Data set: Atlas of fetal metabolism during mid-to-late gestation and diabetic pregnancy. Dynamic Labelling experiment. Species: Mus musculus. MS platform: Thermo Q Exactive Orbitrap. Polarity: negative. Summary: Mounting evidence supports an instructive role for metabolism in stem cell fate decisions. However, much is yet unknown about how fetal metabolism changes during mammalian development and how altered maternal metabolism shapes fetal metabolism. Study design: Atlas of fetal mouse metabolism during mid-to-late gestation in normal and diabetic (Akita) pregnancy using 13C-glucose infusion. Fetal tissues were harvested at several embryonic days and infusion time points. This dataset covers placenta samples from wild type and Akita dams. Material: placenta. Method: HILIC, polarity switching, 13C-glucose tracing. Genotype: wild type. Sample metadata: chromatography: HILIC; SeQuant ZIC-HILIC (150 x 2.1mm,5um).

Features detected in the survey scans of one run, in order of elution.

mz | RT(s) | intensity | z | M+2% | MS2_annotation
323.2329 | 107 | 2.5e5 | - | - |
816.5373 | 107 | 2.4e5 | - | - |
201.0216 | 110 | 3.8e6 | - | - |
157.1221 | 110 | 2.8e6 | 1 | - |
818.5534 | 110 | 1.4e6 | 1 | - |
870.5845 | 110 | 1.4e6 | 1 | 24 |
619.2871 | 110 | 1.3e6 | 1 | - |
135.0438 | 110 | 1.1e6 | - | - |
820.5686 | 110 | 1.1e6 | 1 | 15 |
226.2167 | 110 | 1.0e6 | - | - |
846.5845 | 110 | 8.5e5 | 1 | 29 |
314.2693 | 110 | 7.8e5 | - | - |
312.2537 | 110 | 6.6e5 | - | - |
761.5435 | 110 | 6.1e5 | 1 | - |
171.1378 | 110 | 5.5e5 | - | - |
792.5372 | 110 | 5.0e5 | 1 | - |
599.3189 | 110 | 4.2e5 | - | - |
199.0060 | 113 | 2.1e6 | - | - |
763.5589 | 113 | 2.1e6 | 1 | 12 |
480.3083 | 113 | 1.7e6 | 1 | - |
436.2821 | 113 | 1.2e6 | - | - |
794.5529 | 113 | 6.9e5 | 1 | 14 |
500.2769 | 113 | 6.8e5 | - | - |
524.2766 | 113 | 5.9e5 | - | - |
478.2925 | 113 | 5.0e5 | 1 | - |
417.1543 | 113 | 4.9e5 | - | - |
462.2979 | 113 | 4.8e5 | - | - |
628.3241 | 113 | 3.8e5 | - | - |
165.0395 | 113 | 3.1e5 | - | - |
616.4698 | 113 | 2.7e5 | - | - |
148.9512 | 116 | 1.4e7 | - | - |
584.3553 | 116 | 9.7e6 | 1 | 6 |
437.2663 | 116 | 3.0e6 | 1 | - |
604.3240 | 116 | 1.7e6 | - | - |
582.3399 | 116 | 1.7e6 | 1 | - |
143.1064 | 116 | 1.5e6 | - | - |
435.2506 | 116 | 1.5e6 | 1 | - |
452.2772 | 116 | 1.3e6 | - | - |
580.3240 | 116 | 1.3e6 | 1 | - |
343.1905 | 116 | 8.6e5 | - | - |
150.9470 | 116 | 5.4e5 | - | - |
463.2822 | 116 | 4.8e5 | - | - |
433.2348 | 116 | 4.7e5 | - | - |
457.2349 | 116 | 4.6e5 | - | - |
540.3291 | 116 | 4.5e5 | - | - |
522.3550 | 116 | 3.3e5 | - | - |
328.2485 | 116 | 2.5e5 | - | - |
556.3240 | 119 | 1.4e7 | 1 | 6 |
409.2350 | 119 | 5.4e6 | 1 | - |
361.2012 | 119 | 2.2e6 | - | - |
187.0059 | 119 | 1.9e6 | - | - |
345.2061 | 119 | 8.3e5 | - | - |
494.3240 | 119 | 6.5e5 | - | - |
277.1551 | 119 | 3.4e5 | - | - |
514.2826 | 122 | 8.2e5 | - | - |
313.1188 | 122 | 6.0e5 | - | - |
129.0907 | 122 | 5.4e5 | - | - |
129.0544 | 125 | 4.1e6 | - | - |
115.0751 | 125 | 9.2e5 | - | - |
112.9842 | 125 | 7.3e5 | - | - |
347.2218 | 125 | 2.7e5 | - | - |
135.0438 | 129 | 7.2e5 | - | - |
131.0700 | 129 | 5.6e5 | - | - |
201.1233 | 129 | 4.2e5 | - | - |
172.0966 | 129 | 4.1e5 | - | - |
202.1074 | 129 | 3.2e5 | - | - |
172.9901 | 132 | 2.0e7 | 1 | 4 |
148.9996 | 138 | 4.3e5 | - | - |
190.0532 | 141 | 6.1e5 | 1 | 4 |
172.9567 | 141 | 2.8e5 | - | - |
194.9047 | 145 | 2.8e5 | - | - |
188.9851 | 148 | 8.0e5 | - | - |
134.0459 | 148 | 4.7e5 | 1 | - |
121.0282 | 154 | 3.9e6 | 1 | - |
117.0544 | 158 | 4.5e5 | 1 | - |
194.0118 | 171 | 9.1e5 | 1 | 4 |
210.0067 | 171 | 5.0e5 | 1 | - |
204.0655 | 193 | 8.9e5 | 1 | - |
217.1183 | 193 | 3.5e5 | 1 | - |
103.0387 | 197 | 1.0e6 | 1 | - |
212.0013 | 200 | 5.3e6 | 1 | 4 |
111.0186 | 200 | 1.6e6 | 1 | - |
189.0328 | 210 | 4.2e5 | 1 | 5 |
134.0459 | 210 | 4.1e5 | 1 | - |
87.0074 | 210 | 2.9e5 | 1 | 5 |
218.1024 | 213 | 2.8e6 | 1 | 1 |
110.9744 | 219 | 5.9e5 | - | - |
189.0029 | 222 | 9.2e5 | 1 | - |
117.0180 | 222 | 4.6e5 | 1 | - |
353.0326 | 222 | 4.5e5 | - | - |
130.0496 | 222 | 2.9e5 | 1 | - |
166.0168 | 229 | 5.7e6 | 1 | 6 |
190.0709 | 232 | 4.6e5 | 1 | 7 |
89.0230 | 235 | 6.9e5 | - | - |
82.9527 | 235 | 3.1e5 | - | - |
112.0502 | 235 | 3.0e5 | - | - |
181.0494 | 238 | 1.8e6 | 1 | - |
196.0273 | 238 | 9.0e5 | 1 | 5 |
92.0328 | 238 | 8.5e5 | - | - |
90.0263 | 241 | 1.2e6 | - | - |
178.0167 | 241 | 2.8e5 | - | - |
164.0704 | 245 | 5.6e6 | 1 | - |
279.0381 | 245 | 5.9e5 | 1 | 32 |
111.0186 | 245 | 5.6e5 | 1 | - |
243.0613 | 245 | 5.0e5 | 1 | - |
160.0601 | 245 | 4.7e5 | - | - |
147.0438 | 245 | 3.7e5 | - | - |
89.0195 | 248 | 4.8e5 | - | - |
89.0230 | 251 | 1.3e8 | 1 | 9 |
90.0263 | 251 | 1.7e7 | 1 | 2 |
89.0230 | 254 | 1.5e8 | 1 | 8 |
92.0330 | 254 | 5.6e7 | 1 | 1 |
187.0407 | 254 | 9.4e6 | 1 | 15 |
190.0508 | 254 | 5.5e6 | 1 | 7 | C10H8NO3-
186.0443 | 254 | 2.1e6 | 1 | 96 |
189.0544 | 254 | 1.3e6 | 1 | 51 |
270.9747 | 254 | 9.1e5 | 1 | 7 |
193.0609 | 254 | 7.6e5 | - | - |
87.0074 | 254 | 5.7e5 | - | - |
115.0191 | 254 | 2.7e5 | - | - |
273.9849 | 254 | 2.5e5 | - | - |
288.9853 | 254 | 2.5e5 | - | - |
269.9784 | 257 | 2.8e5 | - | - |
135.0298 | 261 | 5.0e6 | 1 | - |
103.0387 | 261 | 9.1e5 | - | - |
221.0112 | 261 | 5.9e5 | - | - |
157.0117 | 261 | 4.3e5 | - | - |
146.0445 | 264 | 3.3e5 | - | - |
130.0859 | 267 | 1.3e7 | 1 | - |
193.0706 | 267 | 1.2e6 | 1 | - |
226.0823 | 267 | 2.7e5 | 1 | - |
142.0860 | 267 | 2.6e5 | 1 | - |
317.1245 | 271 | 2.7e5 | 1 | - |
146.9646 | 271 | 2.6e5 | - | - |
152.0009 | 274 | 2.6e6 | 1 | 4 |
187.0408 | 274 | 1.2e6 | - | - |
217.0819 | 280 | 8.8e5 | 1 | 17 |
196.0716 | 280 | 5.3e5 | 1 | 5 |
220.0920 | 280 | 2.6e5 | 1 | 13 |
128.0340 | 284 | 1.1e7 | 1 | 4 |
184.0967 | 284 | 2.0e6 | 1 | - |
94.9792 | 284 | 1.8e6 | - | - |
160.0602 | 284 | 7.0e5 | 1 | 4 |
111.0186 | 284 | 4.0e5 | - | - |
106.0397 | 284 | 3.0e5 | - | - |
159.0762 | 287 | 6.0e5 | 1 | - |
130.0859 | 290 | 1.7e7 | - | - |
116.0703 | 290 | 1.2e7 | 1 | - |
169.0970 | 290 | 3.3e6 | 1 | - |
178.0708 | 290 | 1.6e6 | 1 | - |
135.0298 | 290 | 8.2e5 | 1 | - |
102.0547 | 290 | 2.8e5 | - | - |
267.0728 | 293 | 1.0e7 | 1 | 3 |
148.0424 | 293 | 6.9e6 | 1 | 4 |
187.0712 | 296 | 8.0e5 | 1 | - |
146.0445 | 299 | 5.4e6 | 1 | 1 |
116.0340 | 299 | 8.2e5 | - | - |
74.0234 | 299 | 3.9e5 | - | - |
189.0869 | 299 | 3.4e5 | - | - |
142.9973 | 299 | 2.6e5 | - | - |
203.0815 | 303 | 3.7e6 | 1 | - |
225.0635 | 303 | 4.1e5 | - | - |
124.9901 | 306 | 4.6e6 | 1 | 4 |
189.0393 | 306 | 9.0e5 | 1 | - |
172.9567 | 313 | 8.3e5 | - | - |
154.9461 | 313 | 5.9e5 | - | - |
163.0600 | 316 | 8.9e5 | 1 | - |
129.0180 | 320 | 4.1e6 | 1 | 1 |
372.9696 | 320 | 4.7e5 | 1 | 6 |
242.0774 | 320 | 3.0e5 | - | - |
85.0281 | 320 | 2.5e5 | - | - |
191.0186 | 323 | 2.4e6 | 1 | 1 |
294.9926 | 323 | 4.6e5 | 1 | - |
191.1026 | 323 | 3.0e5 | - | - |
243.0615 | 326 | 1.8e6 | 1 | 1 |
151.0248 | 330 | 9.0e6 | 1 | 4 |
116.0703 | 330 | 5.9e6 | 1 | - |
150.0408 | 330 | 3.4e5 | - | - |
94.9793 | 333 | 1.7e6 | - | - |
152.9945 | 336 | 7.6e5 | - | - |
226.9954 | 336 | 3.0e5 | 1 | 32 |
105.0180 | 349 | 3.1e5 | - | - |
179.0550 | 349 | 2.8e5 | - | - |
114.0547 | 352 | 6.3e6 | 1 | 2 |
282.0838 | 352 | 2.0e6 | 1 | 2 |
94.9793 | 352 | 1.7e6 | - | - |
151.0599 | 352 | 3.8e5 | - | - |
168.0766 | 352 | 3.3e5 | - | - |
187.1077 | 355 | 3.4e5 | 1 | - |
175.0713 | 355 | 2.9e5 | - | - |
196.0275 | 355 | 2.8e5 | 1 | 6 |
180.0655 | 359 | 5.5e6 | 1 | - |
300.0387 | 359 | 1.4e6 | 1 | 4 |
383.1215 | 359 | 7.9e5 | - | - |
202.0475 | 359 | 7.0e5 | 1 | - |
391.1536 | 359 | 5.3e5 | 1 | - |
88.0391 | 359 | 5.2e5 | - | - |
170.9956 | 359 | 5.0e5 | 1 | 4 |
354.0309 | 359 | 3.6e5 | - | - |
131.0449 | 359 | 3.2e5 | - | - |
